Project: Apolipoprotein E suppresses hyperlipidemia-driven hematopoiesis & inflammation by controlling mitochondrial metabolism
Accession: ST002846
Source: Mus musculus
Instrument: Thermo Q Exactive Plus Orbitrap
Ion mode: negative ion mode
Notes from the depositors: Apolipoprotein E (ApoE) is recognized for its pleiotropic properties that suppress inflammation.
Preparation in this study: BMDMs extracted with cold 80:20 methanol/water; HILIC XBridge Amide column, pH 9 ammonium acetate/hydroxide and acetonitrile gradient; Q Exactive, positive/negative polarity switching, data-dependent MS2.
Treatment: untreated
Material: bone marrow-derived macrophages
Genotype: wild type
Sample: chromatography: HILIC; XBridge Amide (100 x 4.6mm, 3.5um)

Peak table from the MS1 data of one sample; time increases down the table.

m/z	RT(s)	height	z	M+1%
61.0204	755	5.6e4	-	-
342.8771	755	4.9e4	-	-
202.9411	755	4.8e4	-	-
733.0970	755	4.7e4	-	-
330.8926	757	7.3e5	-	-
238.8918	757	6.0e5	-	-
175.9373	757	5.6e5	1	18
98.9643	757	5.1e5	-	-
254.9113	757	4.5e5	-	-
253.9145	757	4.4e5	-	-
97.9594	757	4.4e5	-	-
96.7626	757	3.7e5	-	-
96.9631	757	3.7e5	-	-
225.0040	757	3.5e5	-	-
232.8835	757	3.3e5	-	-
348.9034	757	3.0e5	-	-
260.8735	757	2.5e5	-	-
336.8593	757	2.2e5	-	-
96.9859	757	2.0e5	-	-
218.9055	757	1.8e5	-	-
285.0109	757	1.7e5	-	-
312.9729	757	1.7e5	-	-
180.9592	757	1.1e5	-	-
96.9259	757	1.1e5	-	-
118.9421	757	9.4e4	-	-
156.9267	757	8.5e4	-	-
156.9160	757	8.1e4	-	-
283.0132	757	5.4e4	-	-
195.9271	759	4.7e5	-	-
96.7617	759	4.6e5	-	-
196.9314	759	4.4e5	-	-
154.9189	759	3.0e5	-	-
97.0595	759	2.8e5	-	-
96.8601	759	2.4e5	-	-
253.0392	759	1.7e5	-	-
96.9936	759	1.6e5	-	-
260.9663	759	1.4e5	-	-
254.8656	759	1.2e5	-	-
168.0433	759	1.0e5	-	-
97.9643	759	9.0e4	-	-
256.9975	759	8.4e4	-	-
338.9986	759	7.9e4	-	-
276.9405	759	6.5e4	-	-
159.0302	759	4.4e4	-	-
272.9923	760	6.1e5	-	-
96.9634	760	4.0e5	-	-
269.0338	760	2.3e5	-	-
216.9190	760	2.2e5	-	-
351.9605	760	2.1e5	-	-
243.0147	760	1.6e5	-	-
345.9524	760	9.5e4	-	-
191.0201	762	9.1e5	-	-
307.9963	762	7.6e5	-	-
329.9785	762	4.6e5	-	-
288.0059	762	4.3e5	-	-
173.0094	762	3.5e5	-	-
249.0619	762	1.9e5	-	-
289.9856	762	1.1e5	-	-
367.9342	762	7.8e4	-	-
155.0352	762	6.0e4	-	-
192.0183	764	1.1e6	-	-
174.5460	764	1.0e6	-	-
145.0508	764	7.9e5	-	-
231.0512	764	6.7e5	1	9
175.5044	764	6.4e5	-	-
421.0650	764	5.8e5	-	-
129.0196	764	5.6e5	-	-
120.9810	764	5.1e5	-	-
175.2664	764	4.4e5	-	-
175.0148	764	4.2e5	-	-
140.6705	764	3.9e5	-	-
225.0079	764	3.7e5	-	-
445.0539	764	3.7e5	-	-
175.0861	764	3.0e5	-	-
174.9441	764	2.8e5	-	-
231.0147	764	2.7e5	-	-
242.9783	764	2.6e5	-	-
175.0112	764	2.3e5	-	-
133.0525	764	2.0e5	-	-
140.8443	764	1.7e5	-	-
174.7826	764	1.6e5	-	-
211.0258	764	1.5e5	-	-
306.0769	764	1.3e5	-	-
465.0292	764	1.2e5	-	-
437.1420	764	1.2e5	-	-
209.3989	764	1.1e5	-	-
267.9873	764	1.0e5	-	-
279.0151	764	9.3e4	-	-
111.0089	764	8.5e4	-	-
118.7662	764	8.1e4	-	-
132.6969	764	8.1e4	-	-
154.6025	764	7.8e4	-	-
133.0091	764	7.4e4	-	-
156.0669	764	6.9e4	-	-
89.0275	764	6.7e4	-	-
141.7998	764	4.4e4	-	-
175.5079	765	8.4e5	-	-
171.0303	765	7.4e5	-	-
233.0668	765	6.3e5	-	-
247.9846	765	4.5e5	-	-
314.0139	765	4.4e5	-	-
443.0470	765	3.3e5	-	-
113.0246	765	2.5e5	-	-
329.9882	765	2.0e5	-	-
140.9713	765	1.6e5	-	-
87.0453	765	1.5e5	-	-
154.9287	765	1.0e5	-	-
343.9730	765	8.2e4	-	-
141.0777	765	8.2e4	-	-
396.0174	765	7.9e4	-	-
139.0403	765	7.6e4	-	-
327.9990	765	6.7e4	-	-
127.0403	767	3.5e5	-	-
132.9547	767	1.7e5	-	-
236.0307	767	1.3e5	-	-
141.0005	767	4.2e4	-	-
565.0499	769	6.9e5	-	-
209.0095	769	4.4e5	-	-
141.0632	769	1.4e5	-	-
61.0202	770	5.4e4	-	-
587.0315	772	1.5e5	-	-
88.8508	772	6.1e4	-	-
241.9946	772	5.1e4	-	-
134.9502	774	1.4e5	-	-
141.3676	774	1.1e5	-	-
566.0531	774	9.7e4	1	37
215.0331	774	7.0e4	-	-
198.9757	774	4.6e4	-	-
370.8697	774	4.2e4	-	-
141.0114	776	4.4e5	-	-
132.9532	776	3.6e5	-	-
322.0453	776	1.8e5	-	-
289.0681	776	1.6e5	-	-
176.9495	776	1.1e5	-	-
192.9677	776	8.0e4	-	-
119.9471	776	8.0e4	-	-
141.0295	776	5.7e4	-	-
141.1912	777	1.9e5	-	-
99.0064	777	1.8e5	-	-
293.0289	777	1.5e5	-	-
190.9706	777	1.0e5	-	-
124.9995	777	8.8e4	-	-
89.0219	777	7.9e4	-	-
295.0260	777	6.9e4	-	-
329.0309	777	5.3e4	-	-
135.0199	777	5.3e4	-	-
156.9844	777	4.7e4	-	-
321.0056	779	6.1e4	-	-
141.0367	781	9.8e4	-	-
141.0044	781	4.7e4	-	-
251.0200	783	1.5e5	-	-
140.9718	783	1.3e5	-	-
236.0238	783	4.4e4	-	-
130.9575	784	7.1e5	-	-
154.9953	784	8.8e4	-	-
219.0512	786	3.7e5	1	10
140.3577	786	1.4e5	-	-
140.1845	786	1.0e5	-	-
139.8386	786	8.8e4	-	-
99.0087	786	8.3e4	-	-
217.0355	786	5.9e4	-	-
508.0259	786	5.7e4	-	-
154.9753	786	5.4e4	-	-
73.0297	788	6.4e5	-	-
191.0200	788	4.5e5	-	-
140.0178	788	2.3e5	-	-
142.0164	788	1.9e5	-	-
139.6684	788	1.6e5	3	45
448.0047	788	1.5e5	-	-
233.0304	788	1.0e5	-	-
629.1389	788	1.0e5	-	-
87.0455	788	9.1e4	-	-
140.9577	788	8.9e4	-	-
225.0041	788	8.9e4	-	-
122.0249	788	7.8e4	-	-
89.0275	788	6.0e4	-	-
239.0169	788	4.7e4	-	-
400.9908	788	4.7e4	-	-
139.9539	788	4.5e4	-	-
140.0712	788	4.4e4	-	-
426.0229	789	1.0e6	1	11
217.9893	789	6.4e5	-	-
281.0312	789	6.3e5	-	-
303.0133	789	2.9e5	-	-
140.6706	789	2.7e5	-	-
304.0183	789	2.1e5	-	-
242.0254	789	1.1e5	-	-
295.9668	789	1.0e5	-	-
140.3554	789	9.8e4	-	-
175.9887	789	9.1e4	-	-
319.9925	789	8.9e4	-	-
354.0619	789	7.9e4	-	-
199.9678	789	6.8e4	-	-
444.0332	789	6.4e4	-	-
373.1022	789	4.7e4	-	-
219.9858	789	4.6e4	-	-
130.9575	791	8.0e5	-	-
237.9890	791	4.3e5	-	-
140.0060	791	2.3e5	-	-
197.9707	791	1.9e5	-	-
